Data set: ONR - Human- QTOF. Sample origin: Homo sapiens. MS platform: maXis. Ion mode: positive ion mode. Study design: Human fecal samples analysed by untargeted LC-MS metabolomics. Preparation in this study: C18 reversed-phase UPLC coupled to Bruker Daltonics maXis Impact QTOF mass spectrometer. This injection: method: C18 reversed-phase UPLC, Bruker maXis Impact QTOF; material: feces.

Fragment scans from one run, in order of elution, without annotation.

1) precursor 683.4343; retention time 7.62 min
>30%: m/z 683.4347
<10%: m/z 681.4284

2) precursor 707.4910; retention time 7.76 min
>30%: m/z 707.4919
10-30%: m/z 644.0104
<10%: m/z 158.9627

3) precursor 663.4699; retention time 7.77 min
>30%: m/z 663.4655
<10%: m/z 200.9522, 311.2908, 320.8864

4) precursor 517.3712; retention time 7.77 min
>30%: m/z 517.3712
<10%: m/z 249.1155

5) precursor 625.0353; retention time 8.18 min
>30%: m/z 622.0284
10-30%: m/z 540.0057, 623.0310
<10%: m/z 393.9704, 475.9940, 477.9885, 558.0176

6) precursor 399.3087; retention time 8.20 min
>30%: m/z 399.3085
10-30%: m/z 311.2980
<10%: m/z 80.9485, 115.9621, 133.9715

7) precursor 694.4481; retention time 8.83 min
>30%: m/z 694.4465
10-30%: m/z 691.4898, 692.5020
<10%: m/z 216.9215, 226.9514

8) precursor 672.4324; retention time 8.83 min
>30%: m/z 672.4346
<10%: m/z 196.8621, 216.9252, 237.1020

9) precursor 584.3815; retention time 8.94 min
>30%: m/z 584.3812
10-30%: m/z 90.9783, 128.9572, 558.0112
<10%: m/z 123.0838, 211.0901, 255.2312, 397.3644, 475.9972

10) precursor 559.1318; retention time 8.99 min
>30%: m/z 559.1307
<10%: m/z 158.9628, 218.9183

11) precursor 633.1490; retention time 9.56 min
>30%: m/z 633.1498
<10%: m/z 223.0620, 224.0670, 266.9990, 282.0539, 283.2611, 285.0086, 286.0081, 300.0607, 311.2997, 329.1604, 355.0693, 356.0719, 357.0656, 358.0675, 359.0322

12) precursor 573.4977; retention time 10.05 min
>30%: m/z 573.4987
10-30%: m/z 571.4599
<10%: m/z 80.9477, 123.0415, 137.0576, 184.8905, 237.1055, 285.8148, 346.7864, 571.4196

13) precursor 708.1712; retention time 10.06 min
>30%: m/z 708.1729
<10%: m/z 197.0763, 346.7905, 357.0647, 705.5074

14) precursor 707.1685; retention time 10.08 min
>30%: m/z 707.1684
<10%: m/z 91.0568, 123.0409, 149.0470, 167.0566, 179.0702, 184.0736, 184.8907, 223.0593, 224.0635, 242.8495, 285.0088, 287.0062, 299.0595, 313.2728, 355.0678, 356.0684, 357.0679, 361.0263, 705.4529, 705.5175

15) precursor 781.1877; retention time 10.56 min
>30%: m/z 781.1883
<10%: m/z 124.0474, 149.0466, 167.0529, 184.0745, 223.0608, 225.0510, 227.0430, 255.1194, 281.0512, 284.8210, 285.0105, 299.0608, 300.0594, 301.0611, 343.0157, 355.0699, 356.0723, 357.0697, 358.0670, 359.0262, 360.0326, 361.0253, 371.1069, 371.1618, 372.0954, 373.0957, 431.0880

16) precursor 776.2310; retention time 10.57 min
>30%: m/z 223.0626, 299.0618, 355.0689, 356.0711, 359.0269, 371.0987
10-30%: m/z 184.0715, 224.0641, 267.0005, 281.0512, 285.0135, 341.0193, 357.0715, 372.1012, 373.0965, 429.0864, 430.0921
<10%: m/z 225.0501, 226.0421, 239.0905, 286.0114, 297.0834, 300.0589, 301.0550, 360.0324, 361.0229, 445.1223, 446.1243

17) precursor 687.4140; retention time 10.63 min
>30%: m/z 687.4183
10-30%: m/z 685.4381, 685.5757
<10%: m/z 80.9486, 123.0421, 132.9842, 179.0684, 197.0783, 295.1468, 312.9791, 313.1654, 325.1591, 342.7783, 684.4292, 685.5406

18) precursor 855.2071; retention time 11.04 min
>30%: m/z 855.2036
10-30%: m/z 355.0712, 356.0713, 357.0669
<10%: m/z 137.0575, 181.0864, 223.0615, 287.0108, 299.0624, 300.0668, 341.0114, 342.0181, 359.0295, 360.0272, 361.0271, 371.0996, 372.0982, 373.0925, 429.0921, 430.0961

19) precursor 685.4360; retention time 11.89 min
>30%: m/z 685.4351
<10%: m/z 216.9224

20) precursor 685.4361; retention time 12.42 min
>30%: m/z 685.4359
10-30%: m/z 226.9510, 683.4341
<10%: m/z 137.0569, 158.9659, 179.0679, 197.0802, 209.0753, 221.0789, 237.1071, 239.1263, 267.1269, 283.1155, 319.1201, 329.1551, 357.2078, 683.3564, 683.6137

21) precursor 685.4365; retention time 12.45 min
>30%: m/z 685.4352
10-30%: m/z 181.0827
<10%: m/z 90.9767, 95.0857, 123.0419, 132.9875, 137.0575, 158.9641, 175.0355, 179.0683, 193.0856, 197.0839, 209.0795, 223.0909, 226.9503, 237.1084, 237.1382, 253.1077, 329.1573, 379.1701, 411.1996, 623.3591, 683.3140, 683.3608, 683.4216, 683.6330

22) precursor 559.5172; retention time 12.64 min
>30%: m/z 559.5180
<10%: m/z 90.9778, 107.9697, 123.0384, 137.0574, 158.9650, 161.0194, 179.1062, 183.0617, 193.0870, 197.0810, 210.0867, 211.0903, 216.9177, 226.9516, 329.1599, 353.1604, 557.2961, 557.4131

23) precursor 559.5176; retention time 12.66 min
>30%: m/z 559.5181
<10%: m/z 90.9782, 123.0428, 132.9862, 137.0600, 158.9612, 179.1020, 181.0838, 187.0374, 193.0844, 195.0971, 197.0806, 205.0453, 209.0827, 223.0961, 237.1086, 238.1087, 251.1267, 255.1259, 261.0650, 263.1564, 279.1180, 295.1557, 311.1460, 349.1943, 353.1644, 557.3034, 557.4381

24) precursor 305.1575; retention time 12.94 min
>30%: m/z 305.1561
10-30%: m/z 303.1462
<10%: m/z 103.0135, 167.9921, 212.2387

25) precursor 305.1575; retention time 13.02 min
>30%: m/z 305.1575
10-30%: m/z 303.1431
<10%: m/z 82.9449, 167.9954, 212.2395, 289.1300

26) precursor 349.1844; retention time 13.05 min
>30%: m/z 349.1837
10-30%: m/z 347.1707
<10%: m/z 123.0429, 235.0943, 263.1592, 289.1003, 291.1569, 293.1357

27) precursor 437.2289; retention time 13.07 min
>30%: m/z 107.9675, 123.0416, 158.9653, 184.8887, 209.0820, 216.9236, 265.1051, 435.1786, 435.2177
10-30%: m/z 146.9810, 177.0853, 251.0849, 377.2034, 379.1645, 379.2058

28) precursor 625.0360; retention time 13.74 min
>30%: m/z 622.0287
10-30%: m/z 540.0059, 623.0314
<10%: m/z 393.9709, 475.9937, 477.9893, 558.0167

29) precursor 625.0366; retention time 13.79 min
>30%: m/z 622.0288
10-30%: m/z 540.0059, 623.0317
<10%: m/z 393.9707, 455.9886, 475.9933, 477.9890, 558.0159

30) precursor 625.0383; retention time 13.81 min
>30%: m/z 622.0291
10-30%: m/z 540.0067, 623.0319
<10%: m/z 393.9707, 455.9879, 475.9936, 477.9904, 558.0178
